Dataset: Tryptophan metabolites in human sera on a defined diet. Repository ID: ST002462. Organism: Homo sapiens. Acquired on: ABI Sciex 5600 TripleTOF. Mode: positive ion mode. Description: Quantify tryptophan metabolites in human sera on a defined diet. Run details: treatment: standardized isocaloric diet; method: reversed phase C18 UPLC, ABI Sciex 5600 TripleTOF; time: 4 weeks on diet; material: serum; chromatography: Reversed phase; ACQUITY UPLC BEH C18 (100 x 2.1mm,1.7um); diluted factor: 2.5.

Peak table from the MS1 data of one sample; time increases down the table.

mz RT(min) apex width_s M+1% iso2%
400.319 17.17 2.0e2 18 - -
305.190 17.17 1.8e2 23 - -
219.197 17.17 1.7e2 16 - -
437.396 17.17 1.7e2 28 - -
228.218 17.17 1.7e2 14 - -
390.819 17.17 1.3e2 28 - -
167.086 17.17 1.2e2 21 - -
323.185 17.17 1.1e2 9 - -
358.172 17.17 1.0e2 21 - -
126.972 17.17 7.3e1 21 - -
237.207 17.17 5.9e1 18 - -
251.155 17.17 5.2e1 18 - -
220.204 17.17 4.9e1 14 - -
479.387 17.21 1.5e2 18 - -
319.230 17.21 9.3e1 23 - -
118.096 17.21 8.8e1 25 - -
100.964 17.21 7.8e1 14 - -
391.879 17.21 7.0e1 21 - -
393.379 17.21 6.8e1 18 - -
69.998 17.21 5.9e1 18 - -
53.847 17.21 5.1e1 23 - -
115.973 17.21 4.8e1 23 - -
447.436 17.25 1.9e2 25 - -
394.341 17.25 1.6e2 25 - -
496.393 17.25 1.1e2 11 - -
285.153 17.25 1.0e2 28 - -
313.178 17.25 8.8e1 18 - -
383.338 17.25 8.7e1 16 - -
317.146 17.25 7.9e1 14 - -
339.319 17.25 5.7e1 21 - -
475.361 17.25 5.3e1 25 - -
239.262 17.25 3.8e1 21 - -
199.191 17.25 3.5e1 9 - -
398.808 17.29 6.1e2 25 55 -
299.171 17.29 2.8e2 18 - -
371.864 17.29 1.1e2 21 - -
378.368 17.29 9.8e1 18 - -
411.819 17.29 7.1e1 14 - -
311.328 17.33 1.6e2 30 - -
156.151 17.48 7.0e2 9 - -
270.310 17.48 5.8e2 16 - -
226.239 17.48 5.7e2 16 - -
495.386 17.48 5.2e2 14 - -
212.223 17.48 5.1e2 11 - -
142.135 17.48 4.9e2 9 - -
149.145 17.48 4.8e2 14 - -
128.119 17.48 4.7e2 14 - -
151.161 17.48 4.5e2 11 - -
184.187 17.48 4.4e2 9 - -
198.205 17.48 4.3e2 16 - -
191.197 17.48 3.9e2 9 - -
301.285 17.48 3.8e2 11 - -
163.163 17.48 3.8e2 14 - -
264.296 17.48 3.3e2 18 - -
177.182 17.48 3.1e2 16 - -
81.076 17.48 2.8e2 11 - -
137.145 17.48 2.8e2 14 - -
97.108 17.48 2.6e2 11 - -
111.127 17.48 1.9e2 14 - -
109.109 17.48 1.8e2 14 - -
286.247 17.48 1.5e2 9 - -
283.820 17.48 1.5e2 14 - -
139.125 17.48 1.4e2 18 - -
125.144 17.48 6.6e1 16 - -
283.647 17.52 3.3e2 16 - -
170.170 17.52 2.4e2 16 - -
135.129 17.52 2.1e2 14 - -
427.298 17.52 1.7e2 16 - -
123.128 17.52 1.7e2 14 - -
121.112 17.52 1.3e2 16 - -
95.093 17.52 1.3e2 18 - -
153.140 17.52 1.0e2 32 - -
181.175 17.52 3.8e1 14 - -
270.257 17.56 5.3e2 11 - -
255.258 17.60 6.8e2 12 18 -
237.246 17.60 6.4e2 14 - -
67.033 17.60 4.6e2 9 - -
429.423 17.63 9.0e1 11 - -
410.813 17.63 6.4e1 18 - -
122.106 17.67 7.2e2 23 16 -
124.097 17.67 3.4e2 108 - -
384.870 17.67 1.6e2 11 - -
167.085 17.67 1.2e2 16 - -
195.120 17.67 1.1e2 106 - -
279.260 17.67 8.0e1 14 - -
349.223 17.67 7.9e1 9 - -
239.113 17.67 4.8e1 21 - -
84.965 17.67 4.2e1 16 - -
313.309 17.71 6.8e2 9 - -
478.384 17.71 5.3e2 16 45 -
385.376 17.71 2.9e2 11 - -
370.352 17.71 2.0e2 21 - -
429.369 17.71 1.6e2 9 - -
256.291 17.71 1.4e2 16 - -
441.348 17.71 1.3e2 11 - -
415.320 17.71 1.2e2 16 - -
405.379 17.71 9.1e1 16 - -
436.394 17.71 8.2e1 11 - -
350.291 17.71 6.6e1 14 - -
52.021 17.75 2.8e2 9 - -
